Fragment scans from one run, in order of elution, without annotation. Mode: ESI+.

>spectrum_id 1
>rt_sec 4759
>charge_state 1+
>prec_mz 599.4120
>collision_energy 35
m/z,relative abundance
507.3706,1000
221.1986,944
581.4191,861
391.2718,364
427.3809,196
299.2715,174
563.3642,162
203.1522,161
419.3907,104
373.3129,93
365.2264,87
247.1708,84
271.2665,73
197.1573,72
207.2430,68
281.3266,68
453.3565,63
401.3591,63
END

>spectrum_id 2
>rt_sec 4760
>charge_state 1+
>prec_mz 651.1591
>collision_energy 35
m/z,relative abundance
271.1496,1000
519.1784,737
475.1462,55
433.0322,50
565.2059,49
END

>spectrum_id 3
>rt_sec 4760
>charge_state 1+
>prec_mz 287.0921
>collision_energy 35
m/z,relative abundance
202.9603,1000
200.9797,34
END

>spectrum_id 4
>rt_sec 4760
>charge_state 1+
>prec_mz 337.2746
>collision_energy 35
m/z,relative abundance
319.3442,1000
121.0631,297
107.0224,263
263.2540,235
163.1727,233
161.0805,209
135.0578,194
277.3207,158
177.1466,157
301.2695,156
108.9894,154
119.0147,152
146.9749,130
133.0915,129
175.0863,118
145.0225,111
245.2922,109
137.0495,97
END

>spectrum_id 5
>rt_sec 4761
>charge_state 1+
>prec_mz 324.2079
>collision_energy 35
m/z,relative abundance
268.1253,1000
212.1265,34
END

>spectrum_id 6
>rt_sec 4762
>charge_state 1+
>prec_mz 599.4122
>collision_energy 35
m/z,relative abundance
221.1908,1000
581.5297,853
507.4985,849
391.3795,488
427.4232,282
563.5416,174
419.4078,147
299.2242,140
247.2542,112
203.0459,104
207.1635,84
287.1924,82
209.1394,81
373.2827,64
413.4305,59
543.3328,59
343.3365,57
443.5411,56
END

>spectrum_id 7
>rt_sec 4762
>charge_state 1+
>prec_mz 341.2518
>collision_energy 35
m/z,relative abundance
323.2735,1000
247.2590,48
149.0746,31
END

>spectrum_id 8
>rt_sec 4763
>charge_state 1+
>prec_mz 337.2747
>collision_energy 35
m/z,relative abundance
319.2669,1000
121.0512,306
135.0936,255
175.1140,221
177.1918,198
161.0897,198
145.0254,175
106.8996,170
149.1519,158
277.2518,157
119.0668,154
133.0696,154
159.0979,153
163.1031,152
109.0353,137
283.3192,136
147.0075,126
189.0757,118
END

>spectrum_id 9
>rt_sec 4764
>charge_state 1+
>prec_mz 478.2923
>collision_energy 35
m/z,relative abundance
460.2143,1000
337.3275,762
263.2620,52
417.2485,42
END

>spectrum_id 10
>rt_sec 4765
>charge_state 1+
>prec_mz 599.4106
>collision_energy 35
m/z,relative abundance
221.1504,1000
507.3754,750
581.5286,598
391.3915,337
247.0904,144
203.0904,113
287.2866,113
563.5363,112
299.2474,112
441.4302,110
419.3979,103
207.1519,102
525.4431,96
209.1803,81
183.0137,73
489.6665,68
249.1910,63
363.2704,61
END

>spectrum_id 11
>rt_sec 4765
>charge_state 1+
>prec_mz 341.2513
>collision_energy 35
m/z,relative abundance
323.2545,1000
247.2383,49
149.0450,40
305.3343,36
121.0021,34
END

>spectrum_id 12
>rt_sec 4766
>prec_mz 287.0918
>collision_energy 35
m/z,relative abundance
203.0278,1000
202.1558,56
200.9508,36
END

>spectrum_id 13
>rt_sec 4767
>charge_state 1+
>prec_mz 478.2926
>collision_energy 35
m/z,relative abundance
460.2132,1000
337.2959,764
417.1982,41
263.2736,39
END

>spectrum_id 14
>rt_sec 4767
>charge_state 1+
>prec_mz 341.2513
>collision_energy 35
m/z,relative abundance
323.2525,1000
135.0793,50
247.2075,43
121.0107,36
END

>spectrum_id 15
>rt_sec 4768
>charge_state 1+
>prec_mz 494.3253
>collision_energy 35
m/z,relative abundance
476.4501,1000
184.0161,385
462.7505,31
END

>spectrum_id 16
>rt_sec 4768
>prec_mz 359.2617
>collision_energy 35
m/z,relative abundance
106.0507,1000
296.3112,316
323.3268,305
312.8954,270
210.9825,176
280.9396,165
331.4037,165
203.2563,147
267.2194,132
335.9183,95
339.1429,88
275.0864,75
277.9176,68
338.3727,67
292.2899,67
327.2801,60
161.0226,53
END

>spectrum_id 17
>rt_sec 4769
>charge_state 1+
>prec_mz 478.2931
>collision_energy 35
m/z,relative abundance
460.2629,1000
337.3240,785
263.2492,44
417.2034,37
END

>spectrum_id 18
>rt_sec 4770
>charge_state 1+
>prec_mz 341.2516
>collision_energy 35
m/z,relative abundance
325.3823,1000
307.1955,40
283.2472,34
END

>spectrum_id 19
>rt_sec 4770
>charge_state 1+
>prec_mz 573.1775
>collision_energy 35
m/z,relative abundance
287.1806,1000
203.0740,289
527.2470,157
555.4037,68
554.4782,68
202.1999,63
466.2716,57
264.9968,55
269.1080,31
END

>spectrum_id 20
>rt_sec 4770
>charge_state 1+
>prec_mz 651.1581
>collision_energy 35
m/z,relative abundance
271.1245,1000
519.1730,573
272.1604,320
520.1579,293
565.1246,79
633.5335,66
475.2087,42
566.1812,41
END

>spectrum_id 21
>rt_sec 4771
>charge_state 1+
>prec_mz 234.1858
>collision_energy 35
m/z,relative abundance
121.9787,1000
104.9084,360
END

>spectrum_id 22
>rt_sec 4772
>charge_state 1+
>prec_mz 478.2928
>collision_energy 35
m/z,relative abundance
460.2445,1000
337.3162,732
461.3476,335
338.3447,226
417.2147,52
263.2445,43
END

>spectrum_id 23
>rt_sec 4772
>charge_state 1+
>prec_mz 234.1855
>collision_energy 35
m/z,relative abundance
121.9446,1000
104.9074,380
END

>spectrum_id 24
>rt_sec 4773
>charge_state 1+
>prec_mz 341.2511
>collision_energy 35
m/z,relative abundance
325.2434,1000
283.2324,33
END

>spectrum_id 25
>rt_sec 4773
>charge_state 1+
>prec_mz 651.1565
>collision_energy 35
m/z,relative abundance
271.1787,1000
519.1631,509
520.2476,469
272.1591,436
633.5131,67
565.3033,46
634.6175,38
566.2137,30
END

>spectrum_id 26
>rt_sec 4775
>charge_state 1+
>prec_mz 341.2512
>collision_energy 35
m/z,relative abundance
325.2896,1000
307.2646,40
END

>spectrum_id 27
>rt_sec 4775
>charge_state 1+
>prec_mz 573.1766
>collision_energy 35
m/z,relative abundance
287.0964,1000
203.0797,370
555.3965,51
527.1970,49
489.2402,38
269.0831,37
END

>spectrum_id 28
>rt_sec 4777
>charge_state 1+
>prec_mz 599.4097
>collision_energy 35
m/z,relative abundance
221.0425,1000
581.4993,521
507.3962,331
391.3336,290
582.5081,255
222.1799,245
508.5165,228
392.4113,200
419.4518,142
203.1408,126
427.4188,123
428.5115,111
247.2464,101
299.1968,96
563.4788,88
373.4486,81
420.4319,80
365.3121,77
END

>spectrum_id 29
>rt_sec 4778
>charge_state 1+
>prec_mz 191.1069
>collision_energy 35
m/z,relative abundance
173.0087,1000
104.9210,76
90.9666,73
145.0658,67
147.0261,41
END

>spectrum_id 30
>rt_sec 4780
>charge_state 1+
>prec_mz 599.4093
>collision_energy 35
m/z,relative abundance
221.0441,1000
391.3414,497
581.4724,483
582.4205,451
507.3810,430
508.4496,312
392.3949,226
222.1612,225
299.2970,196
419.4735,184
427.4186,153
365.2288,133
203.1672,126
247.2043,124
441.2903,100
564.5363,90
420.4528,77
401.4858,72
END

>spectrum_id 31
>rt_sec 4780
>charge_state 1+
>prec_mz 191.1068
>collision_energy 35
m/z,relative abundance
173.0200,1000
90.9255,79
105.0531,76
145.0891,72
147.0287,38
END

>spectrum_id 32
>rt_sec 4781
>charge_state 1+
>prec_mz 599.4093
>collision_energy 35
m/z,relative abundance
583.4688,1000
582.6292,736
221.1165,659
222.1750,349
509.3432,335
508.1996,237
392.3788,229
300.3196,131
391.2999,104
420.4973,104
401.2455,103
545.5779,100
560.2093,99
223.1716,93
455.5266,91
564.8193,88
287.1037,88
546.8897,81
END

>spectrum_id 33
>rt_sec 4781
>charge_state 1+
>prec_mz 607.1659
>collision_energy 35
m/z,relative abundance
271.0731,1000
475.1332,705
589.5130,80
588.6732,63
END

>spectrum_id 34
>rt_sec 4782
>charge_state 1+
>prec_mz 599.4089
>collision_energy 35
m/z,relative abundance
221.0899,1000
581.5634,661
582.5034,609
391.3339,464
507.3837,372
222.1791,292
508.5051,289
392.3726,226
419.4756,155
203.1177,148
427.4824,129
181.0320,105
299.2479,103
365.3684,100
420.4990,94
209.2001,91
401.3946,87
428.3749,86
END

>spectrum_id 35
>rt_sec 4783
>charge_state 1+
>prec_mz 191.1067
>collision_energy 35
m/z,relative abundance
172.9812,1000
90.9211,75
104.9075,74
145.0230,73
147.0173,40
END

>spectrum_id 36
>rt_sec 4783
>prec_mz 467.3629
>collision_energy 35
m/z,relative abundance
234.2887,1000
449.1048,515
407.2639,420
452.0520,292
449.8847,234
271.0876,233
444.3677,201
355.2869,179
335.3181,173
300.1236,150
135.1510,128
339.2917,99
438.3117,91
243.8642,91
317.3728,85
226.9293,83
278.9823,76
341.0146,70
END

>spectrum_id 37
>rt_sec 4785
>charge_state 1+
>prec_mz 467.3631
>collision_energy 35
m/z,relative abundance
234.2366,1000
449.2749,510
420.9692,214
407.2765,193
330.2529,187
431.2277,172
454.0170,153
453.0577,145
444.2252,132
437.2735,127
256.7950,111
383.0247,111
408.4429,104
418.3542,97
409.4388,91
305.1865,91
301.8209,84
179.0510,84
END

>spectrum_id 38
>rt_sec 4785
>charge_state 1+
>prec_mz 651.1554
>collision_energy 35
m/z,relative abundance
271.1074,1000
519.1130,592
272.1997,326
520.2491,315
565.0724,42
433.1804,41
566.1306,41
END

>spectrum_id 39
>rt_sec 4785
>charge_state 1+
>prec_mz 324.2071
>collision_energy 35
m/z,relative abundance
268.2009,1000
212.1082,41
END

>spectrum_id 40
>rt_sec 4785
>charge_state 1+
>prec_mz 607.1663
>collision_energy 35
m/z,relative abundance
271.0864,1000
475.2080,730
589.2947,93
588.3566,34
END

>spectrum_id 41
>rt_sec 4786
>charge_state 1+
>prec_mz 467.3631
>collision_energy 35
m/z,relative abundance
450.7239,1000
422.2240,318
379.7764,282
327.2903,186
352.3543,153
437.1893,145
436.5086,132
147.0665,121
410.3482,111
351.2544,111
246.0344,90
406.3673,89
END

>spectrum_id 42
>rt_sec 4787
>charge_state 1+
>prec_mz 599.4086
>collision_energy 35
m/z,relative abundance
221.1581,1000
507.4975,819
581.4286,734
391.3495,410
299.3015,200
419.4363,181
427.3663,176
563.4340,154
365.3376,137
207.1253,95
203.1485,94
247.1523,94
373.3848,72
441.3852,71
525.4092,65
543.6406,56
401.2242,53
453.4465,52
END

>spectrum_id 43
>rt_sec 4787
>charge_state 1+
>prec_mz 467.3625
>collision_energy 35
m/z,relative abundance
234.2498,1000
449.3013,181
326.9718,106
367.4004,84
385.3631,70
434.4251,69
458.8697,60
373.2387,58
411.1036,56
410.1532,56
330.1903,51
438.6757,51
450.3360,51
220.8696,51
421.4242,47
425.7030,42
271.1349,38
423.0711,35
END

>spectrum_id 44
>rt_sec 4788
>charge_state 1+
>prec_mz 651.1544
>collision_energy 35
m/z,relative abundance
271.0658,1000
519.2187,663
565.2569,62
433.2333,51
END

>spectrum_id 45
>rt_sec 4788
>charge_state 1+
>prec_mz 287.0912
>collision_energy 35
m/z,relative abundance
202.9828,1000
202.1700,58
END

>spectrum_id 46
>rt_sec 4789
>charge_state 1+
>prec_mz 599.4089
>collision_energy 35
m/z,relative abundance
221.1507,1000
507.4117,850
581.4815,720
391.3517,232
563.3780,200
419.4532,191
427.4069,145
299.2007,136
365.3151,118
377.3563,107
247.2004,89
203.1982,79
291.3148,74
183.0959,70
373.3052,62
426.4380,62
209.2144,62
281.0758,61
END

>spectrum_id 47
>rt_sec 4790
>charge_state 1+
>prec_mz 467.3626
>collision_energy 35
m/z,relative abundance
235.1473,1000
234.2546,732
426.8749,641
450.4382,421
437.9843,353
397.3436,260
459.5155,222
351.9122,189
422.2090,189
358.1415,187
432.4903,177
439.1556,177
451.3333,154
299.3109,153
411.3554,153
368.7435,145
272.0590,132
423.0921,119
END

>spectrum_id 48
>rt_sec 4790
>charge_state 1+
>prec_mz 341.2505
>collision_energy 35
m/z,relative abundance
323.2346,1000
135.0336,33
END

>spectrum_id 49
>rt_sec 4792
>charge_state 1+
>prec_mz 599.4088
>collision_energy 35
m/z,relative abundance
221.1352,1000
581.4873,980
507.5395,936
391.3724,396
563.4284,238
427.4603,193
299.3192,192
207.0779,156
249.2840,129
355.4127,123
247.1723,122
419.4161,120
401.4390,110
533.5053,102
365.2881,101
203.0977,99
456.0334,96
525.4624,92
END

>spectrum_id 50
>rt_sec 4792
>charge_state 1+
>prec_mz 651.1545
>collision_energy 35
m/z,relative abundance
271.0599,1000
519.1671,691
565.2346,78
632.6672,60
475.2781,57
433.2119,51
END

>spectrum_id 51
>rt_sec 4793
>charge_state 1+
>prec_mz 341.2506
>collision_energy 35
m/z,relative abundance
323.2720,1000
247.2925,52
120.9363,38
149.0919,36
135.0686,31
END

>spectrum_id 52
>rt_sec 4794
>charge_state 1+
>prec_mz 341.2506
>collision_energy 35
m/z,relative abundance
323.2454,1000
247.1926,57
135.0798,47
121.0704,37
END

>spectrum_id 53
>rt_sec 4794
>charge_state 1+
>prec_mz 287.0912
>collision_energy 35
m/z,relative abundance
202.9377,1000
200.9931,32
END

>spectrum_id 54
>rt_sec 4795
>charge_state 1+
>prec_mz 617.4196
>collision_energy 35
m/z,relative abundance
599.4366,1000
425.2545,974
357.2643,792
397.2953,587
407.2195,542
311.2873,389
342.6967,271
563.5129,200
602.9154,178
585.7991,162
553.5381,159
581.2950,158
543.5286,151
413.2001,150
580.2658,142
464.5615,134
369.0671,134
384.2634,119
END

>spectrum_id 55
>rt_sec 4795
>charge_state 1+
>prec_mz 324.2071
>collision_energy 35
m/z,relative abundance
268.1109,1000
212.0938,34
END

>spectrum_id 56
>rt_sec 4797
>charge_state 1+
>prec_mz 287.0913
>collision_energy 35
m/z,relative abundance
202.9377,1000
END

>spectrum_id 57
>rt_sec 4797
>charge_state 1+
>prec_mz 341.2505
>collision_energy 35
m/z,relative abundance
325.3011,1000
324.3447,150
307.3136,33
END

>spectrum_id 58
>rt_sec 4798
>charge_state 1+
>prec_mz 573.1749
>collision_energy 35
m/z,relative abundance
287.2175,1000
283.3079,478
203.0409,334
215.0706,285
555.3800,70
489.1729,60
216.0453,44
554.6584,38
END

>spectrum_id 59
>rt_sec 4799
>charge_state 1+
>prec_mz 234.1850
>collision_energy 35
m/z,relative abundance
121.9424,1000
104.9312,378
END

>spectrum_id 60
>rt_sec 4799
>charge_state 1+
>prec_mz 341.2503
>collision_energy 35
m/z,relative abundance
325.2982,1000
307.3046,32
END

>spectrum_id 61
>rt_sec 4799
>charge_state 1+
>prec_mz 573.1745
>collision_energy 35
m/z,relative abundance
287.0992,1000
203.0681,334
283.3202,320
215.1296,180
284.3117,73
201.9589,48
489.3141,45
355.3323,45
269.0717,44
555.3821,40
END

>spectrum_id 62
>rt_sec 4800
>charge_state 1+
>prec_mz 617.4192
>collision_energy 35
m/z,relative abundance
598.9144,1000
599.5911,851
425.3615,353
397.2688,293
607.9162,269
581.6309,235
339.1190,152
525.4625,151
541.8448,135
519.3051,126
431.2109,125
501.5096,113
414.3255,107
594.3503,106
597.0473,95
303.2091,95
383.2002,90
436.3812,90
END

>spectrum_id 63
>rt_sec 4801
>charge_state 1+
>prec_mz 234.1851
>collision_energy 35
m/z,relative abundance
121.9312,1000
104.9577,376
END

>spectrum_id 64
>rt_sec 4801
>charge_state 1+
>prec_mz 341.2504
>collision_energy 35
m/z,relative abundance
325.3312,1000
314.3513,68
307.2156,45
END

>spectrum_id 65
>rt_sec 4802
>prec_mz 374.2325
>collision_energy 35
m/z,relative abundance
356.3014,1000
338.3059,95
121.9246,65
333.1545,35
END

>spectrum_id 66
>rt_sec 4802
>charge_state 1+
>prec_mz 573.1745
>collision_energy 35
m/z,relative abundance
287.1599,1000
203.1060,393
215.1221,240
355.3511,84
555.2343,69
526.5858,63
201.9521,48
554.2996,47
489.2945,42
537.1539,40
END

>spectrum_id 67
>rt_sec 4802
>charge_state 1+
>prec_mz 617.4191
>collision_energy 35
m/z,relative abundance
599.4135,1000
425.3848,509
357.2631,299
397.3724,290
581.4979,241
571.6456,221
447.0489,215
523.4910,201
525.3110,169
531.2589,165
600.3818,151
329.1288,149
608.8238,141
407.4646,137
586.3753,136
461.7033,112
255.0892,99
247.1337,98
END

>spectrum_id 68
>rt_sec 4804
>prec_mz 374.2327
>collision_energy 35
m/z,relative abundance
356.3419,1000
121.9542,115
312.2901,93
230.9647,44
279.3021,41
206.0952,33
370.4268,30
END

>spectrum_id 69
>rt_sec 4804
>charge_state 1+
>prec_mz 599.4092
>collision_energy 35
m/z,relative abundance
508.4995,1000
582.3761,601
507.4532,471
581.5098,405
221.1717,315
222.1758,187
564.5063,133
516.8227,127
453.3649,126
208.1802,111
541.2424,102
556.2733,98
563.4797,95
432.3378,92
525.5046,92
289.2986,89
209.1804,80
311.3393,80
END

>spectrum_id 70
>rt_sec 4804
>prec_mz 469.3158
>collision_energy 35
m/z,relative abundance
451.3256,1000
423.2878,375
405.3048,298
433.2201,232
309.1827,230
460.5498,197
382.2712,189
437.8528,188
369.3750,175
385.4492,166
189.1352,157
387.9599,154
428.1216,123
409.3658,122
464.8814,121
426.2756,111
193.2055,111
179.0999,100
END

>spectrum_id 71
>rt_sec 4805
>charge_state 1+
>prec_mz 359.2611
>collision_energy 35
m/z,relative abundance
341.2804,1000
265.2739,101
105.9585,71
314.3751,55
349.8532,38
233.2473,37
247.1841,37
312.9786,35
323.3951,30
END

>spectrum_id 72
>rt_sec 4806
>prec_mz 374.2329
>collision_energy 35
m/z,relative abundance
326.3250,1000
356.3926,600
355.3316,70
338.3167,68
122.0590,46
357.2612,37
364.7771,31
328.3292,31
END

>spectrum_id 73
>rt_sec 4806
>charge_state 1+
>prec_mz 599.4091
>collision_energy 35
m/z,relative abundance
508.5450,1000
582.5144,850
221.1508,547
507.3914,413
581.4316,396
428.3909,277
453.2968,226
387.2396,200
300.3249,179
544.4055,171
235.2666,159
583.5042,145
378.4085,142
534.0565,119
392.3427,112
494.0737,112
270.7883,108
449.3544,107
END

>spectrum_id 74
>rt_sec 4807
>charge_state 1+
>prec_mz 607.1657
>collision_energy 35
m/z,relative abundance
271.0479,1000
475.1472,760
589.4510,42
571.4369,40
403.1202,33
END

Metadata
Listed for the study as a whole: Petroselinum crispum, blank sample
Acquired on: LTQ-FT (Thermo Fisher Scientific)
Sample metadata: cultivar: Paramount; organism: Petroselinum crispum; tissue: shoot
Title: LC-MS analysis of parsley
